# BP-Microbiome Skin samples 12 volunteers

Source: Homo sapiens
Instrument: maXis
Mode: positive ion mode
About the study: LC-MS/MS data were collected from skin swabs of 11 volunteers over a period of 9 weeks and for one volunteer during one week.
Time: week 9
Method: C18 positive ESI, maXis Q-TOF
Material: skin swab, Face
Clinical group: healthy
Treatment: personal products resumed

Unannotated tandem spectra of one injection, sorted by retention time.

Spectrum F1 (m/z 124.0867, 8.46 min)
#m/z,RA
123.0906,0.27
124.0372,0.26
124.0886,1.00
124.1103,0.25

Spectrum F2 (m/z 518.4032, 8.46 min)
#m/z,RA
95.0852,0.45
107.9674,0.38
123.1154,0.45
132.9871,0.47
154.0986,0.45
158.0248,0.43
189.1123,0.45
259.1535,0.48
260.9519,0.36
271.2015,0.37
285.2390,0.67
288.9413,0.39
339.1034,0.44
354.2146,0.55
359.2006,0.37
417.4013,0.44
479.1906,0.42
483.3746,1.00

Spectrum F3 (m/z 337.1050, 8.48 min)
#m/z,RA
114.8488,0.04
151.0978,0.30
166.0996,0.39
199.1716,0.28
216.8460,0.04
239.1477,0.26
290.0914,0.25
300.8030,0.28
303.7512,0.10
320.2887,0.18
322.2484,0.20
337.1096,1.00

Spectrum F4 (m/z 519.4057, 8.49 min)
#m/z,RA
86.0959,0.55
89.0612,0.51
103.0749,0.49
117.0892,0.84
119.0928,0.51
173.1563,1.00
175.1404,0.72
201.1939,0.52
214.1525,0.82
232.1839,0.60
273.1768,0.52
311.2979,0.63
381.3386,0.50
449.3293,0.59
449.3693,0.52
478.1295,0.54
517.2782,0.50
517.3496,0.79

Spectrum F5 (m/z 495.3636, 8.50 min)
#m/z,RA
79.0718,0.75
109.9511,0.92
117.0881,0.53
133.0926,0.56
147.1180,0.55
155.0724,0.89
159.1263,0.66
161.0807,0.66
217.1389,0.67
218.2006,0.63
283.1752,0.62
313.2269,0.61
439.3209,0.66
446.1430,0.53
477.4189,0.67
479.3865,1.00
493.2303,0.54
493.2965,0.61

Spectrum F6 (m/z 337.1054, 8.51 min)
#m/z,RA
89.0593,0.44
92.0996,0.05
169.9933,0.37
196.8666,0.33
267.0923,0.42
319.2613,0.33
335.2414,0.37
337.1043,1.00

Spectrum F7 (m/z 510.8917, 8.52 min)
#m/z,RA
81.0711,0.53
107.0871,0.51
115.1155,0.51
172.1436,0.44
174.1516,0.47
175.1366,0.93
176.1388,0.44
196.0557,0.45
231.1965,1.00
232.1867,0.49
232.1919,0.46
233.1738,0.60
241.1562,0.46
255.0195,0.46
289.2218,0.42
308.2997,0.48
405.3300,0.44
477.3516,0.47

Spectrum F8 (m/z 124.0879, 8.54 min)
#m/z,RA
123.0915,0.39
123.9621,0.30
124.0362,0.41
124.0860,1.00

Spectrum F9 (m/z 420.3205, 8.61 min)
#m/z,RA
84.9614,0.54
170.9978,0.54
171.1402,0.85
179.0927,0.82
185.8053,0.08
229.1554,0.58
231.1700,0.54
279.1882,1.00
324.8047,0.58
333.1479,0.28
352.8091,0.38
355.2665,0.43
396.9489,0.50
401.3614,0.51
402.2340,0.59
418.2665,0.81
420.3202,0.55

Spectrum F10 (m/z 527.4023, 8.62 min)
#m/z,RA
123.1244,0.54
133.0875,0.54
168.1038,0.58
177.1117,0.57
210.1133,0.50
220.2135,0.49
266.2383,0.48
283.1850,0.56
325.2849,0.73
337.3227,0.51
382.3287,0.65
383.3322,0.49
401.7477,0.61
480.4181,0.49
509.4085,0.61
519.3924,0.87
521.3724,0.56
527.4026,1.00

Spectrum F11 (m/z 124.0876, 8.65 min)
#m/z,RA
89.0537,0.61
124.0867,1.00

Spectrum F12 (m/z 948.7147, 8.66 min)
#m/z,RA
113.1360,0.50
117.0923,0.56
134.0897,0.42
175.1456,0.52
179.1167,0.39
229.1375,0.49
242.8447,0.68
289.0494,0.40
307.1489,0.40
352.7943,0.44
369.9191,0.38
462.0831,0.38
469.2973,0.53
501.8322,0.42
599.4589,0.40
604.4678,0.41
891.2787,0.59
948.7146,1.00

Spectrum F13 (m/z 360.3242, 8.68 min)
#m/z,RA
80.9460,0.41
106.0386,0.56
107.9695,0.46
119.0690,0.36
121.0992,0.46
145.1177,0.47
163.0760,0.41
172.1176,0.44
190.9045,0.31
220.9638,0.41
231.1733,0.33
247.8612,0.28
292.0756,0.31
294.9432,0.27
315.0557,0.34
320.0719,0.31
343.2122,0.42
360.3272,1.00

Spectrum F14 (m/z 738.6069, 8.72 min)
#m/z,RA
90.9774,0.61
107.9673,0.35
145.1248,1.00
155.0847,0.33
179.1406,0.39
186.0683,0.47
286.2812,0.41
289.2363,0.64
309.2742,0.37
355.2329,0.39
413.3092,0.33
433.1714,0.41
573.6592,0.35
577.8616,0.36
613.8387,0.34
722.5727,0.51
730.0511,0.42
735.4976,0.46

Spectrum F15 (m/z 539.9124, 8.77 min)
#m/z,RA
106.9658,0.19
115.0748,0.23
115.1113,0.89
116.1146,0.36
117.0880,0.19
155.1124,0.27
173.1533,1.00
174.1893,0.20
175.1300,0.31
184.8880,0.24
214.1583,0.45
231.1947,0.26
251.1833,0.36
291.2177,0.29
392.3210,0.20
523.3946,0.19
533.6544,0.24
537.3991,0.32

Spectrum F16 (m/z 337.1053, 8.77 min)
#m/z,RA
114.0917,0.53
138.9042,0.33
151.0978,0.25
176.1468,0.46
198.8716,0.29
224.9590,0.17
263.9438,0.04
280.7951,0.39
291.2505,0.33
296.8683,0.27
319.2869,0.31
321.1645,0.23
321.3213,0.26
322.3127,0.15
323.1662,0.10
335.2233,0.37
335.2815,0.23
337.1071,1.00

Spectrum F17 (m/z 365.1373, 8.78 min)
#m/z,RA
80.9495,0.12
90.9775,0.60
105.0338,0.40
158.9645,0.37
159.9674,0.38
181.1365,0.24
184.8895,0.37
226.9461,0.31
227.0090,0.35
238.8742,0.31
252.8686,0.31
293.8073,0.19
302.9410,0.36
320.8582,0.41
347.2825,0.19
363.2168,0.56
365.1338,1.00

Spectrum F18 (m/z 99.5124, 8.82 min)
#m/z,RA
97.0092,0.47
99.5133,1.00

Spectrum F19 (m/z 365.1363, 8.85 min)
#m/z,RA
123.1267,0.17
125.0266,0.14
133.0856,0.20
182.8985,0.21
184.8898,0.42
226.9474,0.19
252.8780,0.08
271.2604,0.23
271.2898,0.08
276.9806,0.15
296.8647,0.08
300.7374,0.21
336.9104,0.17
348.2834,0.17
348.3205,0.15
363.1599,0.13
363.2432,0.21
365.1362,1.00

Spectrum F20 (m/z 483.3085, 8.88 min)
#m/z,RA
95.0901,0.39
116.0771,0.29
120.9855,0.22
133.1637,0.29
177.1137,0.24
185.8868,0.21
241.1810,0.31
279.8133,0.28
280.8984,0.28
315.1050,0.22
320.8582,0.26
347.0937,0.27
372.8230,0.27
405.1661,0.24
416.7478,0.21
429.3737,0.22
439.4042,0.24
483.3083,1.00

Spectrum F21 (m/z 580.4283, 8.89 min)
#m/z,RA
115.1115,1.00
117.0920,0.66
117.1204,0.21
173.1574,0.53
175.1352,0.41
212.1847,0.23
231.1913,0.27
233.1783,0.32
299.2418,0.30
301.1342,0.24
301.7190,0.22
307.7521,0.20
356.7860,0.20
389.2480,0.25
563.3742,0.24
568.9440,0.42
571.4109,0.35
571.9109,0.31

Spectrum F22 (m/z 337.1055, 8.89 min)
#m/z,RA
152.0965,0.24
166.0791,0.28
178.8934,0.24
223.9167,0.24
263.9309,0.26
267.0599,0.24
280.6886,0.24
335.2197,0.18
337.1038,1.00

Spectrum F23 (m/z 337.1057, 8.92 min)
#m/z,RA
82.9489,0.08
89.0575,0.22
123.1115,0.10
125.0312,0.20
183.0466,0.07
190.8964,0.18
203.0679,0.08
270.1356,0.14
282.2697,0.14
296.8857,0.28
310.9060,0.11
319.9369,0.16
337.1064,1.00

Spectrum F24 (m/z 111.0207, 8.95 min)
#m/z,RA
89.0032,1.00
98.0025,0.61
100.0142,0.63
109.0173,0.76
111.0190,0.79

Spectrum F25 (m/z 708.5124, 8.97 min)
#m/z,RA
141.1626,0.51
255.2453,0.43
270.2076,0.41
300.1693,0.44
306.9055,0.43
373.0883,0.45
383.1361,0.76
439.2014,1.00
502.4120,0.44
552.3217,0.57
574.4890,0.50
607.3882,0.49
663.4571,0.99
664.4575,0.75
703.8244,0.53
706.5133,0.57
706.6109,0.57
708.5040,0.44

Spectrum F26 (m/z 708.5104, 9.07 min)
#m/z,RA
99.1175,0.64
111.1173,0.51
177.1507,0.60
250.2076,0.73
267.0241,0.61
269.2450,0.52
327.0793,0.75
359.2571,0.69
423.3561,0.53
424.8831,0.51
439.2095,0.83
446.8024,0.57
471.2990,0.64
495.2614,0.55
538.6025,0.58
607.3884,0.65
663.4507,1.00
704.7962,0.51

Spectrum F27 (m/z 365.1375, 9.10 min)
#m/z,RA
85.1028,0.53
109.1045,0.30
149.0208,0.28
179.0905,0.33
184.8912,0.44
185.8952,0.32
226.9505,0.76
241.1196,0.28
252.8690,0.34
273.2519,0.21
284.2941,0.36
285.2938,0.28
305.1564,0.38
320.3532,0.20
321.2933,0.55
324.8270,0.37
336.8978,0.35
365.1382,1.00

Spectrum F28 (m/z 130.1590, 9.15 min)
#m/z,RA
129.0688,0.14
130.0667,0.14
130.0962,0.11
130.1257,0.18
130.1594,1.00

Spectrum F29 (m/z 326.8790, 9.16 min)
#m/z,RA
90.9740,0.58
107.9675,0.34
123.1158,0.50
151.1468,0.30
158.9670,1.00
163.1512,0.49
176.8600,0.32
183.1138,0.05
240.8787,0.35
284.9109,0.31
285.9184,0.39
298.9478,0.24

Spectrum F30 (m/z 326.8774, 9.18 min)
#m/z,RA
83.0865,0.35
158.9623,1.00
159.9676,0.29
161.1136,0.23
174.9853,0.34
186.9563,0.05
192.8708,0.27
207.1047,0.46
214.9476,0.33
228.0828,0.40
261.8940,0.35
263.8859,0.09
279.9067,0.37
281.8991,0.30
311.2987,0.23
324.2323,0.38
325.1637,0.27
325.3223,0.35

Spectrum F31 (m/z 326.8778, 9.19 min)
#m/z,RA
75.9705,0.05
90.9764,1.00
99.0444,0.27
151.0271,0.43
158.9609,0.37
162.9076,0.41
164.9182,0.48
173.1337,0.38
211.1495,0.52
215.0467,0.26
228.8971,0.43
233.8911,0.38
252.8814,0.35
261.8895,0.39
290.8200,0.36
311.1724,0.51
311.2846,0.35
314.1003,0.32

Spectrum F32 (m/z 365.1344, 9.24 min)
#m/z,RA
82.9451,0.19
90.9756,0.23
114.0894,0.16
117.0880,0.22
158.9652,0.21
184.8918,0.24
191.1763,0.14
226.9508,0.36
230.9222,0.16
237.2024,0.23
252.8781,0.19
282.1456,0.24
298.8545,0.20
319.2930,0.13
322.9087,0.26
324.1673,0.14
349.3524,0.15
365.1387,1.00

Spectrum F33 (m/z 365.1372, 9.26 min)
#m/z,RA
90.9794,0.26
91.9795,0.27
149.0207,0.23
158.9657,0.26
162.9050,0.25
179.0930,0.30
184.8920,0.24
198.8857,0.24
216.9252,0.30
226.9516,0.21
239.1244,0.26
243.0959,0.25
244.8503,0.25
264.1023,0.28
296.1018,0.26
319.2936,0.25
328.9853,0.23
365.1364,1.00

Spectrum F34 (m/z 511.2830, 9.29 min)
#m/z,RA
80.9586,0.11
142.9393,1.00
144.9431,0.09
160.9533,0.20
206.8932,0.11
211.1381,0.13
270.2412,0.15
287.1402,0.12
288.2563,0.11
304.8405,0.10
306.8918,0.12
326.8940,0.09
372.7852,0.10
382.3142,0.09
465.3874,0.14
489.8023,0.12
508.8492,0.12
511.2825,0.30

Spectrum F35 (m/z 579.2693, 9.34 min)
#m/z,RA
142.9388,0.19
164.9204,1.00
181.9643,0.21
182.9337,0.21
207.1048,0.24
210.9211,0.34
213.2489,0.28
260.0731,0.21
271.2509,0.20
283.2659,0.21
303.2285,0.21
421.3629,0.19
431.1926,0.19
511.3047,0.21
576.5040,0.21
577.4449,0.40
577.4875,0.28
579.2663,0.27

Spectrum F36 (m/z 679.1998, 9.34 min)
#m/z,RA
107.0852,0.25
117.0946,0.24
142.9396,1.00
164.9233,0.22
232.2083,0.25
255.2319,0.34
264.8470,0.41
281.2463,0.23
290.8743,0.23
295.0902,0.23
301.1655,0.24
310.8535,0.22
343.1609,0.23
426.7296,0.22
492.3305,0.25
511.2871,0.25
512.2844,0.28
546.6234,0.23

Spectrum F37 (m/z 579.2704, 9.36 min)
#m/z,RA
82.9488,0.14
90.9775,0.14
142.9386,0.37
147.1145,0.13
160.9495,0.13
164.9207,1.00
181.1713,0.18
210.9260,0.30
214.1583,0.20
241.2119,0.13
255.2672,0.13
256.2846,0.16
298.3226,0.19
309.3269,0.14
327.2225,0.16
537.4268,0.14
577.4406,0.21
577.4846,0.14

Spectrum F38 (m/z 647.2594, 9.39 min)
#m/z,RA
105.0725,0.44
117.0902,0.54
142.9388,0.60
164.9212,1.00
166.9162,0.40
232.9091,0.47
232.9570,0.49
249.0895,0.42
267.2256,0.41
295.2607,0.43
311.9126,0.40
330.1977,0.45
332.1802,0.46
389.2245,0.41
480.3752,0.48
563.3695,0.44
645.5114,0.49
647.2661,0.64

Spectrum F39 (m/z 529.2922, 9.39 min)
#m/z,RA
87.0577,0.25
142.9375,1.00
158.9658,0.19
173.1571,0.23
184.9042,0.20
215.7760,0.28
224.2414,0.19
226.9571,0.22
237.2394,0.27
264.2701,0.19
269.2997,0.24
295.1310,0.40
342.8072,0.22
403.2637,0.27
511.2785,0.46
513.4822,0.19
527.2539,0.27
529.2883,0.25

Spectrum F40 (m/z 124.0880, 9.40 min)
#m/z,RA
93.9288,0.16
124.0881,1.00

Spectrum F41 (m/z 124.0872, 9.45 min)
#m/z,RA
122.9438,0.13
123.0474,0.11
123.0945,0.18
123.9629,0.10
124.0403,0.37
124.0871,1.00

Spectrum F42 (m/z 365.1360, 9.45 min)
#m/z,RA
88.9787,0.51
90.9756,0.48
184.8926,0.54
202.8979,0.30
206.8958,0.31
216.9252,0.36
226.9542,0.45
227.9566,0.43
238.9511,0.32
252.8884,0.34
263.2339,0.44
295.0887,0.45
296.8650,0.66
298.8583,0.50
301.0239,0.41
320.8684,0.68
335.0851,0.26
365.1346,1.00

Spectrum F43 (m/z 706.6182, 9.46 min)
#m/z,RA
136.0861,0.35
164.9202,0.32
177.1165,0.42
199.1268,0.32
226.9582,0.33
227.1972,1.00
228.2058,0.51
255.2309,0.78
267.2744,0.34
269.2430,0.51
283.2624,0.69
284.2681,0.43
287.8713,0.36
301.9075,0.32
404.6542,0.33
461.2634,0.32
704.5052,0.56
706.6139,0.91

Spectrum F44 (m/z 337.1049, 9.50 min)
#m/z,RA
134.0946,0.37
199.0205,0.17
200.0398,0.31
200.9490,0.36
203.0737,0.19
221.1620,0.28
222.8889,0.28
250.2677,0.26
257.8723,0.38
260.1277,0.44
267.0895,0.21
268.9673,0.34
293.8350,0.31
319.2867,0.30
334.6708,0.42
335.1765,0.30
335.2092,0.30
337.1074,1.00

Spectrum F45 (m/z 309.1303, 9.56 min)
#m/z,RA
113.0580,0.25
140.9195,0.34
160.9775,0.42
163.9038,0.55
184.8882,0.97
202.9009,0.69
213.0110,0.55
219.8779,0.51
226.9464,0.54
242.8606,0.34
253.1029,0.45
265.2182,0.26
309.1306,1.00

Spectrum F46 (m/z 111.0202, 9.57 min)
#m/z,RA
88.0026,0.59
98.9613,0.65
100.0130,1.00
101.0107,0.63
106.0141,0.66
111.0211,0.85

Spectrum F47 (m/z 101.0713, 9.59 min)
#m/z,RA
86.8205,0.10
92.4683,0.10
94.3241,0.83
101.0726,1.00

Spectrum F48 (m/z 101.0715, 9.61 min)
#m/z,RA
100.1096,0.22
101.0710,1.00

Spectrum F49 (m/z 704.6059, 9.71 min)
#m/z,RA
76.0745,0.39
137.1364,0.41
165.1174,0.37
176.9749,0.39
177.1113,0.39
233.1737,0.38
253.2196,0.45
267.2291,0.57
281.2466,1.00
282.2537,0.97
282.2931,0.49
307.2609,0.49
440.8185,0.49
596.3536,0.45
666.4230,0.41
701.0182,0.42
701.4215,0.62
704.6064,1.00

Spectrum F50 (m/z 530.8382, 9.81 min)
#m/z,RA
90.9753,0.23
142.9442,0.35
158.9630,0.28
177.1137,0.34
182.9792,0.43
184.8916,0.33
185.8894,0.24
190.9182,0.24
226.9494,1.00
272.9656,0.31
281.1249,0.34
313.8781,0.30
320.9329,0.25
360.7772,0.28
369.3496,0.22
406.2311,0.26
468.9241,0.25
493.4554,0.37

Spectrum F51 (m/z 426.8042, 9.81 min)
#m/z,RA
90.9769,1.00
90.9926,0.34
118.0926,0.30
158.9708,0.47
184.8877,0.32
190.9017,0.51
193.9183,0.32
239.1262,0.37
242.8509,0.42
245.2297,0.27
260.9263,0.42
262.1898,0.41
329.1364,0.46
341.2593,0.29
362.9213,0.28
409.0245,0.30
425.1372,0.36
425.2877,0.50

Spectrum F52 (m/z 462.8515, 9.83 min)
#m/z,RA
85.1045,0.56
90.9767,0.47
127.1510,0.52
158.9662,1.00
183.2106,0.32
191.9029,0.36
226.9525,0.66
247.0856,0.32
256.9152,0.30
262.8792,0.27
284.8034,0.34
294.9341,0.71
346.7753,0.37
352.8057,0.38
376.9453,0.28
421.3463,0.37
446.3699,0.32
449.4411,0.24

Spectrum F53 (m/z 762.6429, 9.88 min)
#m/z,RA
113.1341,0.26
157.0843,0.25
161.8159,0.26
177.1219,0.25
207.1335,0.29
220.2082,0.33
226.9480,0.57
268.9641,0.24
281.2463,1.00
283.2671,0.66
303.2114,0.25
341.7043,0.30
383.2709,0.30
423.8846,0.24
596.7762,0.29
599.4453,0.31
695.4976,0.25
762.6541,0.45

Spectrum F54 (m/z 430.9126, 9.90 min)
#m/z,RA
80.9513,0.24
90.9737,0.42
158.9644,0.74
159.9599,0.11
170.9277,0.03
172.1097,0.20
226.9508,1.00
252.8781,0.23
262.2542,0.03
267.0988,0.27
294.9465,0.41
326.9366,0.12
327.2170,0.18
362.9176,0.26
388.3542,0.18
427.1193,0.05

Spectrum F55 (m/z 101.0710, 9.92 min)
#m/z,RA
90.9680,0.09
101.0720,1.00

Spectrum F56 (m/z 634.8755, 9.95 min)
#m/z,RA
93.0695,0.27
103.8717,0.24
115.1133,0.26
158.9634,0.34
184.8896,0.25
191.0722,0.25
226.9499,1.00
294.9392,0.25
296.9097,0.24
301.7246,0.33
336.2544,0.25
362.9325,0.54
388.8561,0.27
392.8137,0.26
430.9130,0.53
463.7646,0.23
498.8997,0.34
616.0186,0.24

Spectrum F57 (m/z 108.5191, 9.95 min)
#m/z,RA
75.1945,0.10
99.5118,1.00
108.5156,0.29

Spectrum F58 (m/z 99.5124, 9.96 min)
#m/z,RA
74.9378,0.20
79.0188,0.72
82.9398,0.27
83.0575,0.41
88.0045,0.78
88.0251,0.80
90.1112,0.28
90.9491,0.23
97.0100,1.00
97.0288,0.98
98.0084,0.81

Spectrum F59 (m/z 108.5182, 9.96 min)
#m/z,RA
75.0790,0.53
88.0082,0.79
89.9641,0.56
90.8714,0.49
92.0539,0.31
97.1170,0.22
98.0123,0.94
99.0720,0.38
105.9874,0.80
106.0206,1.00

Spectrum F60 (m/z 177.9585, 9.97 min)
#m/z,RA
92.9487,0.43
97.9710,0.44
101.9479,0.56
116.9742,0.56
117.9761,0.41
125.9621,0.61
132.9734,0.52
136.0745,0.42
141.9588,0.82
143.9801,0.56
153.9581,0.79
158.9559,0.51
158.9771,0.53
159.9466,0.50
159.9650,0.42
159.9877,0.37
161.9693,1.00
161.9921,0.53

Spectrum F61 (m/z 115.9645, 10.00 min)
#m/z,RA
90.9452,0.25
91.9471,0.63
97.9532,0.91
103.0083,1.00
106.1450,0.19
108.9591,0.76
112.9543,0.52
112.9712,0.76
113.0367,0.91
113.9622,0.75
115.9649,0.81

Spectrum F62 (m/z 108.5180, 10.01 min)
#m/z,RA
77.9993,0.34
81.9361,0.10
86.0047,0.46
87.0044,0.94
89.9432,0.11
90.9472,0.53
95.0097,0.17
96.0102,0.93
96.9699,0.12
98.0139,1.00
98.9473,0.13
99.0122,0.14
99.0587,0.14
99.9504,0.14
100.0140,0.22
102.0119,0.13
105.0113,0.11
106.0200,0.12

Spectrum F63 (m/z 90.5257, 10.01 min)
#m/z,RA
79.0183,0.44
87.0044,0.26
87.9931,0.11
88.0239,1.00
88.0864,0.04
